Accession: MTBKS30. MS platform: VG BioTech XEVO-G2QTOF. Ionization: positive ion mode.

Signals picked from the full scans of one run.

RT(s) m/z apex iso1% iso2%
301 567.225 3.6e2 - -
301 553.255 5.0e2 - -
301 551.224 5.1e2 - -
301 130.009 3.9e2 - -
302 567.234 5.5e2 - -
302 553.245 5.1e2 - -
302 754.343 7.6e2 - -
302 128.951 4.2e2 - -
302 624.253 3.4e2 - -
302 130.967 3.9e2 - -
303 169.978 4.1e2 - -
303 647.306 4.3e2 - -
303 754.316 5.8e2 - -
303 128.952 4.7e2 - -
303 608.290 4.2e2 - -
303 110.018 3.6e2 - -
303 211.134 3.6e2 - -
303 169.981 4.5e2 - -
304 158.964 9.0e2 - -
304 534.225 4.4e2 - -
304 186.957 3.9e2 - -
304 551.231 7.8e2 41 -
304 794.347 6.4e2 - -
304 739.347 5.2e2 - -
305 794.330 4.0e2 - -
305 169.979 4.7e2 - -
305 794.353 4.0e2 - -
306 169.082 3.4e2 - -
306 128.953 5.1e2 - -
306 739.343 4.7e2 - -
306 607.146 6.7e2 - -
306 169.086 4.8e2 - -
307 237.127 4.9e2 - -
307 567.226 4.3e2 - -
307 254.162 3.8e2 - -
307 533.215 4.3e2 - -
307 128.949 3.9e2 - -
308 254.152 6.1e2 - -
308 186.958 3.5e2 - -
308 112.019 5.8e2 - -
